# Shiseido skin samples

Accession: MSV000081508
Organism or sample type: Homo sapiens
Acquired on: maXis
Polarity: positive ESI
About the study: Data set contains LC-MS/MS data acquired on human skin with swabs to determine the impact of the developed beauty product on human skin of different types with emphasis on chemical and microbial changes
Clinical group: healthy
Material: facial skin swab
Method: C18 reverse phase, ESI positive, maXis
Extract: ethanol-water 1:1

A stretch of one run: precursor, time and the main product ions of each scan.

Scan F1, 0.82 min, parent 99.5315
79.019 38
88.022 100
97.028 57

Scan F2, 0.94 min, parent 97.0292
96.024 6
97.009 100

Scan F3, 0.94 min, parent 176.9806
96.993 69
118.885 15
125.010 98
132.046 68
133.991 83
140.965 92
141.961 97
159.000 100
174.984 95

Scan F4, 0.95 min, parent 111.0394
81.526 19
88.023 39
90.525 17
98.512 70
99.016 8
99.531 100

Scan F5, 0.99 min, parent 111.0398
79.016 12
88.025 72
97.030 100
103.942 39
108.017 40

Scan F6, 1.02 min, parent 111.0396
80.376 2
88.023 32
89.010 3
90.527 87
98.513 11
99.015 23
99.532 100
107.517 10
108.536 71

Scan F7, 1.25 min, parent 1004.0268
82.073 12
84.079 12
86.093 8
157.084 27
395.897 5
509.888 6
692.667 5
694.721 5
727.680 5
733.052 4
747.650 5
769.969 10
789.962 8
804.620 15
810.992 7
811.628 8
828.548 3
836.619 5
838.358 9
860.665 4
883.114 5
885.594 5
890.732 7
943.991 100
944.169 18
944.984 27
946.003 4
1002.131 9

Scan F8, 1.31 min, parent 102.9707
79.017 15
84.960 100
85.974 8
88.024 51
98.023 10
102.973 42

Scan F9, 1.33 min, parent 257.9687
122.082 15
210.996 63
213.063 57
220.909 78
220.946 100
229.931 77
235.958 97
236.996 67
239.148 50
240.951 53
252.957 43
254.955 55

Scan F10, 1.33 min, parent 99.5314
79.019 43
79.944 11
88.026 100
88.077 7
91.006 3
91.027 12
97.030 55
97.102 3

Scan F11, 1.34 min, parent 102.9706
79.013 18
84.960 100
88.025 8
97.030 35
100.031 28
102.970 55

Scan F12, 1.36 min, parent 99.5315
79.019 45
88.023 100
97.026 16

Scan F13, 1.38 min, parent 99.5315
79.019 12
82.022 12
88.023 50
97.029 100

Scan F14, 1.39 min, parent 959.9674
129.054 3
228.902 4
334.048 1
367.923 4
377.099 1
393.339 1
434.358 1
436.900 1
516.510 3
570.983 3
747.673 3
780.346 1
803.587 4
807.996 3
815.182 6
825.963 3
853.624 1
879.046 1
901.975 2
908.118 3
940.981 4
947.054 4
950.018 5
957.223 3
958.007 7
959.973 100

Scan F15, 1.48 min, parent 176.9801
84.938 20
128.929 22
133.977 32
134.953 8
140.959 18
141.957 5
146.982 23
155.978 25
158.973 31
159.967 29
174.969 18
176.983 100

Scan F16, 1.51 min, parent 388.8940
273.848 21
274.893 20
275.896 21
300.915 36
309.922 25
311.911 21
312.845 28
315.333 26
323.225 21
327.837 25
330.370 21
332.868 24
334.871 38
338.905 24
339.849 25
340.379 29
349.863 21
352.866 33
353.901 21
354.887 32
360.365 23
366.882 25
368.888 56
370.880 100
372.893 25
377.003 28
380.414 31
387.238 50

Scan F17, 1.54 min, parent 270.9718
166.054 15
194.907 16
195.123 9
196.925 8
198.928 14
200.995 9
209.018 14
213.049 9
216.936 26
217.949 9
224.900 17
224.940 12
234.957 100
235.779 4
235.950 10
236.164 3
236.951 12
238.918 7
244.905 10
251.974 15
252.961 97
253.923 14
253.960 11
254.193 6
254.971 12
256.976 15
261.042 19
267.068 14

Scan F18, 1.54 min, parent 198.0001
84.962 21
140.956 22
156.960 16
169.088 16
174.973 75
175.000 14
176.013 41
176.964 16
179.066 16
179.989 17
192.983 17
193.115 7
194.906 16
198.001 100

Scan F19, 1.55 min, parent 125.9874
84.961 67
89.940 28
89.963 33
99.004 100
101.866 7
106.993 28
107.951 31
107.977 38
109.063 26
118.005 39
118.026 33

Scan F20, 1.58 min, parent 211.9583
106.961 58
115.969 52
124.971 93
130.907 18
133.974 85
142.983 11
143.998 26
156.960 32
163.963 85
172.966 100
173.964 42
174.995 33
177.164 36
181.914 59
181.977 67
183.016 45
193.019 33
193.195 26
194.901 10
194.932 59
195.124 38
200.951 86

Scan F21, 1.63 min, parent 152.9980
78.998 88
115.971 100
124.974 49
125.000 85
136.110 71
152.995 93

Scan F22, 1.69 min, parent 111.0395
79.018 56
97.029 55
99.015 100
100.032 55
101.138 36
107.020 50
108.020 39
109.026 50

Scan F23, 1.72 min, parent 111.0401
79.019 52
88.022 100
88.067 7
97.032 30
99.013 23

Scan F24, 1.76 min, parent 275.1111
155.109 4
194.909 12
195.036 4
209.049 7
211.024 3
212.922 19
216.028 6
216.914 3
233.070 2
234.955 31
235.949 3
236.896 4
243.069 5
248.941 8
249.104 3
249.757 2
250.929 5
252.961 11
255.889 5
256.918 4
257.977 5
260.246 1
261.268 1
268.986 3
270.916 5
273.134 3
273.176 3
275.109 100

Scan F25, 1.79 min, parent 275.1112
107.083 1
176.895 3
177.898 3
194.909 2
194.927 3
198.929 8
201.108 1
212.918 4
214.919 2
216.946 5
216.985 2
217.103 4
219.120 4
222.011 1
230.932 5
234.951 18
235.950 5
248.936 2
250.941 4
252.923 2
252.966 4
255.146 3
255.895 3
256.953 3
257.967 3
262.912 3
266.955 9
275.110 100

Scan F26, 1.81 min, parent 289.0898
230.926 1
231.083 4
236.901 2
255.068 1
260.919 2
264.911 1
266.910 2
269.927 4
270.045 3
271.936 2
272.907 2
274.933 1
284.927 2
287.146 2
289.090 100

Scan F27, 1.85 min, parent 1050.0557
129.054 100
130.060 15
130.155 13
319.953 2
653.762 5
668.992 4
678.662 8
790.511 5
834.629 4
858.128 4
860.290 4
896.564 3
936.170 4
943.997 4
962.598 3
1005.984 7
1023.973 4

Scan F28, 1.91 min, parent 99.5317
80.996 37
88.024 100
97.010 28
97.028 39

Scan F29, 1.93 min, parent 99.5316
79.017 23
88.023 100
89.026 11
97.029 22

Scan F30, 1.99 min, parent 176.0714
99.953 8
116.972 8
125.006 17
138.967 7
140.964 14
154.055 12
156.946 13
156.972 5
156.987 3
158.117 9
158.969 21
159.072 4
159.133 2
159.156 1
173.985 8
176.070 100

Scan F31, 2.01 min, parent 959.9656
287.784 1
339.133 4
521.747 5
580.951 2
657.941 2
691.515 1
746.685 3
767.652 3
772.210 3
790.796 3
825.953 1
889.615 1
891.143 2
920.640 1
923.656 2
948.980 2
957.991 11
959.965 100

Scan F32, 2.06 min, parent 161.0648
84.960 11
97.971 2
104.036 3
108.959 2
117.040 4
120.985 1
125.960 1
125.987 1
126.043 4
126.969 1
127.047 1
135.050 1
138.987 2
139.050 12
140.053 2
143.091 1
143.997 6
145.020 2
148.058 6
149.978 1
161.065 100

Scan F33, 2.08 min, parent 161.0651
84.961 3
89.943 2
97.969 1
100.989 1
102.968 1
104.032 1
113.035 2
125.987 7
126.043 5
126.990 2
135.053 2
137.008 3
139.051 13
141.044 2
143.998 10
144.159 1
145.016 1
145.960 1
148.057 3
148.978 1
149.011 1
149.984 1
161.066 100

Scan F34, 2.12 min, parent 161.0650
84.962 2
97.970 1
100.988 1
104.029 1
108.959 1
113.037 1
117.039 3
119.007 1
120.978 1
124.954 1
125.986 2
126.042 3
135.049 1
139.052 16
143.077 1
143.997 2
144.993 1
145.019 3
146.001 1
148.057 3
148.979 1
161.065 100

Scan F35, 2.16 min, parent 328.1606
103.039 78
104.044 20
133.096 15
137.054 15
156.964 18
163.098 27
171.192 19
174.970 15
193.950 13
210.110 13
221.924 21
235.115 19
251.912 19
265.126 73
267.135 16
276.911 19
277.914 14
294.917 34
303.870 17
305.882 23
307.891 21
311.133 100
311.982 16
312.147 27
312.936 27
325.897 21
326.170 23
328.160 31

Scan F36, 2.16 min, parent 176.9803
115.007 5
125.025 9
144.082 10
158.000 9
158.972 12
159.075 11
159.969 12
165.979 4
169.034 7
169.217 2
170.954 5
174.986 8
176.981 100

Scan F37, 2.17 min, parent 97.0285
97.008 100
97.515 25

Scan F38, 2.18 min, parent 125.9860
84.959 100
89.957 8
89.972 17
97.010 29
102.961 21
107.016 14
114.051 5

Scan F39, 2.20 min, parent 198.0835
154.058 10
158.967 4
167.062 5
174.986 27
176.071 34
176.985 6
178.980 3
179.990 3
180.057 7
188.977 6
195.082 2
198.086 100

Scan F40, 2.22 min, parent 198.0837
111.113 5
114.970 3
133.982 6
141.047 3
143.042 6
154.062 5
154.121 5
155.063 4
156.973 5
157.017 4
158.967 3
174.976 13
176.069 15
176.980 4
176.993 4
179.109 6
179.988 4
181.037 2
184.955 2
190.044 2
192.981 3
192.998 5
193.978 3
194.910 3
194.990 5
198.083 100

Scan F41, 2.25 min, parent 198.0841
112.005 6
123.036 10
125.128 12
132.048 13
134.940 8
141.047 8
145.053 17
146.084 2
156.958 10
157.999 7
160.977 10
164.881 2
167.069 23
174.977 44
176.988 11
178.975 9
179.005 12
179.070 7
179.988 7
188.975 12
192.986 7
194.990 11
198.081 100

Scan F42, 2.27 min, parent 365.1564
170.158 2
186.129 2
186.915 1
188.861 1
211.962 2
225.011 2
234.065 1
258.984 2
259.101 1
260.091 2
268.069 1
272.900 2
278.009 1
281.101 2
287.051 1
289.870 2
289.937 1
308.917 2
318.107 1
319.052 1
324.891 1
327.212 1
331.403 1
336.916 1
354.916 2
361.251 2
363.164 13
365.156 100

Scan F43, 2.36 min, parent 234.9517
99.045 10
138.901 7
158.998 5
164.936 2
167.067 7
174.024 5
177.008 6
182.065 10
186.922 6
189.046 10
191.942 8
193.950 21
198.048 7
198.170 2
198.930 18
199.929 6
200.951 7
206.917 9
207.036 7
207.054 6
209.064 5
213.078 3
214.942 7
216.937 7
217.939 6
218.032 8
222.085 8
234.952 100

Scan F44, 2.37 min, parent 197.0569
146.046 51
153.053 14
157.001 54
159.962 8
168.103 29
174.977 100
176.044 56
176.139 20
179.999 34
188.975 37
192.987 58
197.055 95

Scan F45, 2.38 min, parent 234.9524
84.970 11
95.059 9
101.059 9
145.014 6
155.920 8
160.057 11
163.025 9
164.923 9
166.924 7
180.924 9
195.004 12
195.911 9
198.934 11
199.930 9
201.942 7
207.055 8
207.084 6
216.943 18
217.942 4
218.935 4
219.066 9
219.112 5
219.224 5
222.078 8
225.055 7
228.967 7
234.952 100

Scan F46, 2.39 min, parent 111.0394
88.021 83
88.059 100
100.031 33

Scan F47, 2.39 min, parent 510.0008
166.030 7
197.007 6
205.005 8
238.955 7
277.932 7
287.123 6
299.213 8
320.899 7
358.820 6
380.963 6
395.488 12
416.335 6
423.311 9
433.937 8
447.845 10
451.993 7
454.958 9
458.814 7
480.470 7
480.498 11
489.490 8
492.578 10
498.495 66
499.496 15
500.180 8
506.813 8
507.498 100
508.004 24

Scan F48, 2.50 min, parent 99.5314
79.017 60
88.024 100
91.029 19
97.026 39

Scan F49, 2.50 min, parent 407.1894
203.057 3
232.937 4
274.895 4
279.892 6
296.847 4
311.893 3
316.855 5
318.873 3
320.895 4
321.917 3
334.861 5
335.107 4
337.318 3
341.863 4
343.863 3
344.354 4
349.187 16
352.873 6
358.871 3
360.384 3
368.874 3
370.879 5
372.893 3
376.374 3
388.895 7
404.896 3
404.987 3
407.189 100

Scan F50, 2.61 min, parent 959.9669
237.944 4
240.061 4
444.041 6
478.376 1
628.395 8
655.614 3
674.131 7
677.984 5
686.681 6
799.176 6
811.582 2
825.955 4
826.966 3
844.000 5
870.519 2
870.597 3
871.827 2
872.507 2
872.952 3
873.110 2
902.072 7
943.210 6
957.978 13
958.048 12
959.962 100

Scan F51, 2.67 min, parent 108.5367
81.996 100
95.031 91
